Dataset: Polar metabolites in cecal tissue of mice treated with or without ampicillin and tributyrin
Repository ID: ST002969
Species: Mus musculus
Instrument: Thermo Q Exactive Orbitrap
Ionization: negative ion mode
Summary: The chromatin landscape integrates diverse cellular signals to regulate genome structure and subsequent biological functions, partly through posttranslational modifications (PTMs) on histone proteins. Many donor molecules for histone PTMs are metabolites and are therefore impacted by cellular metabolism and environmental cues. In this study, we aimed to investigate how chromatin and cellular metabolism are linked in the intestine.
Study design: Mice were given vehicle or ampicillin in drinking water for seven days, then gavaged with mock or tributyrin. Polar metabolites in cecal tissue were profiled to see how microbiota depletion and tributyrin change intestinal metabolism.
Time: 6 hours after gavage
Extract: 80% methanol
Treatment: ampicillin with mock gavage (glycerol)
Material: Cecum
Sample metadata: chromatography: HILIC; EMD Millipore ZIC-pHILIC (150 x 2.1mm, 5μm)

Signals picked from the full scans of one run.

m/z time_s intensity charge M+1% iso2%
103.999 654 9.5e4 - - -
274.112 654 6.8e4 - - -
116.929 654 6.0e4 - - -
65.998 654 4.9e4 - - -
535.110 656 3.9e4 1 26 8
84.991 658 1.5e5 - - -
72.995 658 5.7e4 - - -
279.009 658 3.8e4 - - -
146.046 660 1.9e5 - - -
59.014 660 1.1e5 - - -
229.083 660 7.6e4 - - -
133.051 660 4.9e4 - - -
105.046 660 3.4e4 - - -
234.042 660 3.4e4 - - -
256.086 662 3.1e5 1 10 -
328.045 662 6.4e4 - - -
197.067 663 2.1e5 1 9 -
311.115 663 2.0e5 1 11 -
159.067 663 5.3e4 - - -
310.119 663 4.8e4 - - -
175.062 663 4.3e4 - - -
138.067 663 3.6e4 - - -
162.067 663 3.4e4 - - -
93.009 663 3.4e4 - - -
61.008 663 3.4e4 - - -
118.051 665 8.3e4 - - -
141.067 665 5.9e4 - - -
309.100 665 4.8e4 - - -
169.098 667 2.7e5 1 9 -
122.085 667 2.5e5 - - -
120.070 667 2.1e5 - - -
263.161 667 8.2e4 - - -
153.998 667 5.1e4 - - -
195.051 667 4.5e4 - - -
266.124 667 4.4e4 - - -
178.072 667 3.4e4 - - -
281.107 669 2.2e5 1 10 -
263.097 669 1.6e5 - - -
190.036 669 1.6e5 - - -
201.124 669 1.1e5 - - -
72.996 669 9.8e4 - - -
166.018 669 7.8e4 - - -
74.025 669 7.0e4 - - -
114.936 669 6.6e4 - - -
135.030 669 3.5e4 - - -
149.045 671 1.4e5 - - -
159.030 671 6.7e4 - - -
204.088 671 4.2e4 - - -
129.007 673 8.2e4 - - -
153.006 673 4.2e4 - - -
353.126 673 4.2e4 - - -
125.900 673 3.5e4 - - -
360.127 675 1.1e5 - - -
85.004 677 7.6e4 - - -
163.025 677 5.3e4 - - -
293.176 677 4.5e4 - - -
282.084 679 2.1e5 1 12 -
170.021 679 2.0e5 1 5 -
84.009 679 1.6e5 - - -
320.037 679 8.0e4 - - -
247.093 679 5.2e4 - - -
184.073 679 3.9e4 - - -
226.996 681 9.5e4 - - -
279.009 681 7.1e4 - - -
145.014 681 7.0e4 - - -
349.002 681 5.7e4 - - -
395.136 681 4.7e4 - - -
238.128 681 4.1e4 - - -
170.997 681 3.6e4 - - -
225.007 681 3.5e4 - - -
243.124 681 3.3e4 - - -
140.986 683 1.3e5 - - -
196.073 683 9.4e4 - - -
195.997 683 7.2e4 - - -
162.077 683 3.9e4 - - -
220.018 683 3.6e4 - - -
228.993 683 3.3e4 - - -
59.014 685 1.3e5 - - -
217.083 685 6.3e4 - - -
123.902 687 9.4e4 - - -
381.121 689 6.9e4 - - -
142.051 689 3.7e4 - - -
231.931 692 2.1e5 - - -
302.052 692 1.3e5 1 11 -
187.942 692 9.4e4 - - -
176.056 692 7.1e4 - - -
149.994 692 4.3e4 - - -
146.939 692 4.0e4 - - -
473.117 693 2.8e5 1 20 7
134.049 694 2.5e5 - - -
320.062 694 1.3e5 1 14 -
196.023 694 1.2e5 - - -
72.996 696 1.1e5 - - -
131.010 696 1.0e5 - - -
114.936 696 7.9e4 - - -
142.999 698 2.2e5 - - -
128.960 698 2.0e5 - - -
143.035 698 1.7e5 - - -
146.961 698 1.5e5 - - -
308.074 698 6.2e4 - - -
137.024 698 4.2e4 - - -
366.109 700 1.7e5 - - -
131.035 700 1.3e5 - - -
241.083 700 6.3e4 - - -
278.124 700 4.2e4 - - -
175.025 700 3.5e4 - - -
142.026 700 3.3e4 - - -
125.024 702 4.7e4 - - -
125.900 702 4.1e4 - - -
187.072 702 3.7e4 - - -
201.113 702 3.6e4 - - -
112.023 704 3.0e5 - - -
126.031 704 1.6e5 - - -
72.997 704 8.0e4 - - -
242.052 704 7.7e4 - - -
112.017 704 5.6e4 - - -
215.033 704 5.4e4 - - -
99.009 706 2.6e5 - - -
308.116 706 1.3e5 - - -
159.979 706 1.2e5 - - -
127.015 706 8.9e4 - - -
114.020 706 8.5e4 - - -
188.093 706 7.7e4 - - -
100.004 706 7.6e4 - - -
288.936 706 6.4e4 - - -
118.966 706 5.7e4 - - -
112.999 706 4.9e4 - - -
133.050 706 4.4e4 - - -
125.900 706 3.8e4 - - -
104.035 706 3.5e4 - - -
186.113 708 1.4e5 - - -
254.015 708 1.3e5 - - -
206.046 708 1.3e5 - - -
130.984 708 1.2e5 1 17 21
114.989 708 9.3e4 - - -
242.944 708 8.6e4 - - -
142.051 708 8.0e4 - - -
74.025 708 7.3e4 - - -
116.929 708 5.4e4 - - -
236.005 708 4.2e4 - - -
123.009 708 3.8e4 - - -
112.015 708 3.7e4 - - -
116.035 710 2.6e5 - - -
98.025 710 1.8e5 - - -
226.966 710 1.6e5 1 10 14
144.030 710 1.1e5 - - -
126.020 710 9.6e4 - - -
287.088 710 8.1e4 - - -
182.013 710 4.7e4 - - -
84.046 710 3.5e4 - - -
274.076 712 1.0e5 - - -
114.031 712 8.4e4 - - -
144.067 712 4.8e4 - - -
139.007 712 4.8e4 - - -
195.044 712 4.3e4 - - -
135.031 712 4.1e4 - - -
595.131 712 5.2e4 1 32 9
119.035 714 3.1e5 1 4 -
225.024 714 6.8e4 - - -
97.004 714 6.6e4 - - -
110.025 714 4.5e4 - - -
156.067 714 3.8e4 - - -
114.936 716 7.9e4 - - -
117.056 716 4.9e4 - - -
122.025 717 1.8e5 - - -
192.979 717 5.9e4 - - -
317.018 717 4.8e4 - - -
369.121 717 4.3e4 - - -
176.002 717 3.5e4 - - -
79.957 719 5.5e4 - - -
94.981 719 4.3e4 - - -
125.991 719 3.9e4 - - -
307.070 721 5.6e4 - - -
203.067 723 7.1e4 - - -
221.973 723 6.3e4 - - -
171.066 723 5.9e4 - - -
59.014 725 1.1e5 - - -
72.996 725 1.1e5 - - -
161.009 725 8.5e4 - - -
207.068 727 4.5e4 - - -
116.934 727 4.0e4 - - -
563.141 728 1.3e5 1 32 7
221.067 729 1.2e5 - - -
248.054 729 1.2e5 1 19 -
362.146 729 8.6e4 1 20 -
331.124 729 7.0e4 - - -
137.987 729 4.8e4 - - -
125.900 729 4.3e4 - - -
258.081 729 3.6e4 - - -
190.094 731 2.0e5 - - -
217.048 731 1.1e5 - - -
59.014 731 1.1e5 - - -
256.094 731 9.5e4 - - -
122.976 731 9.4e4 - - -
117.019 731 8.0e4 - - -
264.028 731 4.9e4 - - -
219.045 731 3.9e4 - - -
565.120 731 8.8e4 1 25 6
228.071 735 1.1e5 - - -
123.902 735 1.1e5 - - -
